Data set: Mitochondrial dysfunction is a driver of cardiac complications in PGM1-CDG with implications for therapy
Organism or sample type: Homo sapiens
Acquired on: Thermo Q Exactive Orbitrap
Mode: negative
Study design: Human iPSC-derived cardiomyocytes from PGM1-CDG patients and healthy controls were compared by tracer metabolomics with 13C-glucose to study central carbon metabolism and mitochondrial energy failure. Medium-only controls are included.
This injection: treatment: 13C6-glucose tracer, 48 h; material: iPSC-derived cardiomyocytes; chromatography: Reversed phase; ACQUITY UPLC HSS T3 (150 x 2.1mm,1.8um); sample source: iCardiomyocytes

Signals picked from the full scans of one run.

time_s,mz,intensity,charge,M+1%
46,141.017,1.1e7,-,-
46,116.928,6.2e6,-,-
46,115.920,2.4e6,-,-
46,86.025,1.2e6,-,-
47,73.030,3.5e6,1,4
47,87.045,1.1e7,1,4
47,100.934,7.6e6,-,-
47,233.867,6.5e6,-,-
47,117.929,6.1e6,1,8
47,132.924,4.1e6,-,-
47,232.869,4.1e6,-,-
47,99.926,3.6e6,-,-
47,114.934,2.7e6,-,-
47,101.061,2.3e6,-,-
47,113.926,1.8e6,-,-
47,307.904,1.7e6,-,-
47,200.859,1.3e6,-,-
47,230.869,9.3e5,-,-
47,411.824,7.4e5,-,-
47,293.888,7.3e5,-,-
48,216.854,2.1e6,-,-
48,174.934,1.2e6,-,-
51,72.009,7.9e5,-,-
55,187.010,4.3e6,1,5
55,376.987,2.0e6,-,-
55,235.977,1.6e6,-,-
55,155.002,1.4e6,-,-
55,363.969,7.2e5,-,-
55,378.982,6.4e5,-,-
55,258.940,5.6e5,1,22
55,362.971,4.8e5,-,-
55,334.976,4.8e5,-,-
56,202.026,4.1e6,1,18
56,377.985,2.3e6,-,-
56,343.036,1.7e6,1,19
56,335.974,1.5e6,-,-
56,236.992,8.6e5,1,13
56,329.021,5.3e5,-,-
56,188.011,4.9e5,-,-
56,321.958,4.9e5,-,-
56,174.002,4.7e5,-,-
57,317.976,9.4e6,1,8
57,127.001,5.9e6,-,-
57,316.978,4.2e6,1,6
57,269.013,1.4e6,-,-
57,303.961,1.3e6,-,-
57,683.267,8.2e5,1,26
57,385.964,7.3e5,-,-
57,541.992,5.4e5,-,-
58,283.028,9.0e6,1,9
58,481.983,6.4e6,1,9
58,399.979,4.5e6,1,8
58,398.982,1.8e6,-,-
58,480.985,1.8e6,-,-
58,351.015,6.7e5,-,-
58,400.977,6.2e5,-,-
58,562.989,5.6e5,-,-
58,320.996,1.2e7,-,-
58,127.001,9.1e6,-,-
58,209.004,2.4e6,1,6
58,497.957,1.7e6,1,13
58,563.987,1.2e6,1,14
58,415.953,9.2e5,-,-
58,645.989,6.9e5,-,-
58,169.048,6.8e5,-,-
58,579.961,5.6e5,-,-
59,212.075,1.5e7,-,-
59,291.007,4.2e6,1,8
59,373.010,3.3e6,1,11
59,455.014,1.8e6,1,13
60,127.997,1.4e6,-,-
60,305.013,5.7e5,-,-
60,619.020,8.9e5,1,16
61,320.996,1.7e7,-,-
61,537.017,1.2e6,-,-
62,716.996,7.1e5,-,-
62,305.014,5.5e5,-,-
62,381.005,2.2e6,1,13
62,879.041,1.8e6,-,-
62,388.984,1.2e6,-,-
62,709.018,6.3e5,1,29
63,447.035,6.2e6,1,16
63,365.031,6.1e6,1,10
63,463.008,3.9e6,1,20
63,143.021,2.1e6,-,-
63,545.012,1.3e6,1,22
63,961.042,1.1e6,1,33
63,299.002,1.1e6,-,-
63,306.981,1.1e6,-,-
63,611.041,1.0e6,-,-
63,478.983,9.1e5,1,18
63,693.044,6.3e5,1,35
63,887.027,5.5e5,-,-
63,560.988,4.9e5,-,-
63,284.032,4.7e5,-,-
63,212.075,1.4e7,-,-
63,633.036,9.7e6,1,18
63,715.038,7.3e6,1,19
63,813.013,5.8e6,1,23
63,500.977,4.9e6,1,13
63,797.039,3.9e6,1,24
63,336.970,2.1e6,-,-
63,910.988,2.0e6,1,30
63,529.038,1.7e6,-,-
63,552.991,9.7e5,-,-
63,627.016,7.9e5,1,35
63,805.026,7.0e5,2,52
63,903.001,6.3e5,1,40
64,551.033,1.7e7,1,16
64,567.007,1.6e7,1,15
64,156.991,1.2e7,-,-
64,731.011,8.1e6,1,19
64,582.981,5.5e6,1,18
64,664.983,4.6e6,1,20
64,418.974,4.3e6,1,12
64,746.985,3.6e6,1,20
64,828.987,3.1e6,1,25
64,680.957,1.0e6,1,24
64,992.989,9.9e5,1,31
64,598.955,8.7e5,1,22
64,926.961,7.5e5,1,30
64,821.000,7.4e5,1,35
64,516.952,6.8e5,-,-
64,225.024,6.7e5,-,-
64,862.000,5.7e5,1,40
64,854.014,5.6e5,2,52
64,944.002,5.5e5,2,66
64,928.028,4.7e5,2,63
64,649.009,1.1e7,1,18
64,238.994,4.4e6,1,7
64,895.014,3.2e6,1,28
64,977.015,1.7e6,1,31
64,470.988,1.2e6,1,13
64,158.989,9.8e5,-,-
64,762.959,8.7e5,1,22
64,844.960,7.9e5,1,27
64,634.994,7.1e5,-,-
64,936.014,6.3e5,2,62
64,599.094,5.7e5,-,-
64,772.012,5.5e5,-,-
64,880.044,5.2e5,1,34
64,813.515,5.0e5,1,33
65,419.113,1.5e6,1,15
65,307.026,1.1e6,-,-
65,227.101,8.3e5,-,-
65,701.022,6.5e5,-,-
65,305.014,6.0e5,-,-
66,212.075,1.4e7,-,-
66,173.104,6.8e6,1,7
66,255.107,3.6e6,1,9
66,131.083,1.6e6,-,-
66,501.117,1.3e6,1,16
66,145.098,9.6e5,-,-
66,583.120,8.6e5,1,23
66,665.123,7.3e5,1,19
66,681.096,5.6e5,1,24
66,213.086,5.4e5,-,-
66,435.088,5.2e5,-,-
67,337.110,1.7e6,-,-
67,517.091,5.6e5,-,-
69,154.062,2.4e6,1,8
69,236.065,1.2e6,1,12
70,217.003,2.9e6,1,6
70,299.006,1.3e6,-,-
72,212.075,1.3e7,-,-
72,156.991,1.1e7,1,5
72,142.975,5.0e5,-,-
75,156.991,1.1e7,-,-
75,415.953,7.7e5,-,-
76,127.001,7.2e6,-,-
76,141.014,1.7e6,-,-
79,238.994,3.5e6,-,-
79,320.996,1.1e7,-,-
81,173.104,4.1e6,-,-
82,141.020,9.9e5,1,16
83,480.985,8.5e5,-,-
83,318.974,4.8e5,-,-
85,398.982,9.0e5,1,8
85,317.976,3.1e6,-,-
85,316.978,1.3e6,1,7
86,232.975,7.9e5,-,-
86,158.939,7.3e5,-,-
87,131.046,8.0e6,-,-
87,459.058,4.7e5,-,-
87,145.062,7.7e6,-,-
87,320.033,1.3e6,-,-
87,377.055,1.0e6,-,-
87,321.080,8.1e5,-,-
87,402.037,7.6e5,-,-
87,220.119,5.6e5,-,-
87,170.044,4.9e5,-,-
88,213.049,9.0e6,1,6
88,156.028,7.7e6,1,6
88,74.025,2.9e6,-,-
88,158.035,2.4e6,1,9
88,186.038,2.2e6,-,-
88,295.052,2.0e6,1,10
88,225.062,1.8e6,-,-
88,238.031,1.5e6,-,-
88,161.046,9.2e5,-,-
88,309.067,9.0e5,-,-
88,187.042,6.4e5,-,-
88,199.034,5.1e5,-,-
88,240.038,5.0e5,-,-
89,104.035,7.7e6,-,-
89,254.088,7.0e6,1,10
89,228.060,3.8e6,1,9
89,256.095,2.2e6,-,-
89,171.039,1.5e6,-,-
89,230.067,1.3e6,-,-
89,243.042,1.2e6,1,17
89,189.048,1.1e6,-,-
89,173.045,9.8e5,-,-
89,310.063,9.1e5,-,-
89,367.084,7.3e5,-,-
89,203.056,6.4e5,-,-
89,229.023,5.7e5,-,-
89,91.051,6.9e6,-,-
89,311.109,6.8e6,1,11
89,130.051,6.7e6,-,-
89,285.081,6.6e6,1,9
89,74.025,5.6e6,1,4
89,221.060,4.2e6,-,-
89,258.070,3.6e6,1,30
89,284.098,3.6e6,-,-
89,76.032,2.5e6,-,-
89,271.114,2.3e6,1,8
89,287.108,1.9e6,1,7
89,261.080,1.6e6,-,-
89,285.102,1.3e6,-,-
89,201.049,1.1e6,-,-
89,260.998,9.5e5,-,-
89,244.082,9.3e5,-,-
89,188.064,8.6e5,-,-
89,286.105,7.2e5,-,-
89,204.059,7.0e5,-,-
89,301.055,6.5e5,-,-
89,234.070,6.3e5,-,-
89,132.043,5.5e5,-,-
89,439.117,5.1e5,-,-
89,324.078,4.7e5,-,-
89,231.060,4.7e5,-,-
90,113.036,7.4e6,1,5
90,107.045,6.0e6,-,-
90,325.124,5.8e6,1,12
90,114.020,4.4e6,1,4
90,105.039,2.8e6,-,-
90,242.076,2.4e6,1,10
90,319.126,2.2e6,1,7
90,106.042,1.7e6,-,-
90,275.096,1.4e6,-,-
90,245.086,1.3e6,-,-
90,453.133,1.1e6,-,-
90,111.020,9.1e5,-,-
90,263.099,8.2e5,-,-
90,381.100,8.0e5,-,-
90,391.158,7.8e5,-,-
90,95.025,7.5e5,-,-
90,218.075,5.1e5,-,-
90,299.097,1.1e7,1,10
90,118.051,9.2e6,-,-
90,227.065,6.3e6,1,7
90,272.086,3.6e6,1,32
90,217.059,2.0e6,1,8
90,291.131,1.9e6,1,16
90,277.115,1.7e6,1,11
90,467.149,1.4e6,-,-
90,315.071,1.3e6,-,-
90,405.174,1.1e6,-,-
90,316.116,1.1e6,1,13
90,146.059,1.1e6,-,-
90,149.075,1.0e6,-,-
91,313.112,8.8e6,1,11
91,146.065,8.0e6,1,11
91,127.051,6.6e6,1,6
91,290.118,6.2e6,1,26
91,154.062,4.9e6,-,-
91,128.035,4.3e6,1,5
91,173.054,3.8e6,-,-
91,293.129,2.9e6,-,-
91,259.101,2.3e6,-,-
91,298.102,2.2e6,1,9
91,88.040,2.0e6,-,-
91,310.114,1.3e6,-,-
91,284.086,9.9e5,-,-
91,329.086,9.7e5,-,-
91,481.164,9.2e5,-,-
91,90.047,8.5e5,-,-
91,205.090,6.2e5,-,-
91,243.039,5.7e5,-,-
91,395.116,5.2e5,-,-
91,402.164,4.7e5,-,-
92,277.134,8.7e6,-,-
92,286.102,4.2e6,-,-
92,212.054,2.6e6,1,9
92,330.141,1.9e6,-,-
92,276.130,1.1e6,-,-
92,274.124,1.0e6,-,-
92,232.090,9.2e5,-,-
92,124.007,8.9e5,-,-
92,244.090,7.8e5,-,-
92,316.134,1.1e7,1,5
92,116.929,8.5e6,-,-
92,303.131,3.3e6,-,-
92,200.054,2.8e6,-,-
92,298.114,2.5e6,1,12
92,167.066,1.9e6,-,-
92,259.091,1.6e6,-,-
92,184.073,1.6e6,-,-
92,119.054,1.6e6,1,13
92,123.048,1.4e6,-,-
92,271.091,1.2e6,-,-
92,149.055,1.1e6,-,-
92,181.072,9.6e5,-,-
92,315.131,7.8e5,-,-
92,300.130,7.3e5,-,-
92,294.096,6.9e5,-,-
92,302.075,5.1e5,-,-
92,136.052,4.9e5,-,-
93,245.097,1.1e7,1,2
93,156.013,3.3e6,-,-
93,118.041,2.8e6,-,-
93,92.035,2.8e6,-,-
93,260.108,2.6e6,1,6
93,371.159,1.1e6,-,-
93,231.082,9.7e5,-,-
93,262.115,9.2e5,-,-
93,327.100,8.2e5,-,-
93,244.094,8.1e5,-,-
93,340.145,6.9e5,-,-
93,74.024,6.5e5,-,-
93,187.092,6.4e5,-,-
93,141.017,1.4e7,-,-
93,164.039,1.1e6,-,-
93,499.219,7.5e5,-,-
93,472.208,5.9e5,-,-
93,116.047,5.6e5,-,-
93,261.092,5.6e5,-,-
93,350.121,5.1e5,-,-
94,413.170,2.0e6,-,-
94,353.148,8.7e5,-,-
94,249.978,1.0e6,-,-
94,316.145,6.8e5,-,-
94,116.062,6.1e5,-,-
95,130.062,1.6e6,-,-
95,250.984,5.2e5,-,-
96,130.051,1.1e7,-,-
96,300.139,5.4e6,1,7
96,196.059,2.4e6,1,10
96,118.070,1.7e6,-,-
96,117.066,1.7e6,-,-
96,119.073,8.7e5,-,-
96,291.016,8.6e5,-,-
96,290.018,6.4e5,-,-
96,282.107,5.6e5,-,-
96,268.091,5.5e5,-,-
96,160.936,5.0e5,-,-
97,116.929,1.0e7,-,-
97,115.921,4.4e6,-,-
97,294.119,2.4e6,1,15
100,239.016,3.6e6,1,7
100,277.115,9.0e5,1,17
100,499.218,6.8e5,-,-
101,331.145,1.4e7,1,6
101,116.929,1.2e7,-,-
101,91.051,1.1e7,-,-
101,115.921,1.0e7,-,-
101,179.056,9.3e6,-,-
101,221.060,4.8e6,1,16
101,316.134,3.8e6,1,6
101,325.124,3.2e6,1,13
101,311.109,2.3e6,1,11
101,214.049,1.9e6,1,10
101,217.058,1.8e6,1,8
101,254.088,1.3e6,1,12
101,310.114,1.2e6,1,18
101,284.098,1.1e6,1,31
101,330.141,1.1e6,-,-
101,224.070,9.5e5,-,-
101,291.131,7.9e5,1,15
101,277.087,7.4e5,-,-
101,405.174,7.0e5,-,-
101,485.203,5.8e5,-,-
101,391.158,5.6e5,-,-
101,287.108,5.2e5,-,-
101,317.129,1.1e7,1,5
102,185.076,1.1e7,-,-
102,130.944,8.4e6,1,1
102,127.051,4.4e6,1,7
102,128.035,3.1e6,-,-
102,221.053,1.4e6,-,-
102,316.126,8.8e5,-,-
103,91.051,1.3e7,-,-
103,116.072,8.5e6,-,-
103,379.145,1.0e6,-,-
103,285.001,6.2e5,-,-
103,118.927,4.9e5,-,-
103,116.929,1.7e7,-,-
103,132.923,3.9e6,-,-
103,253.093,6.6e5,-,-
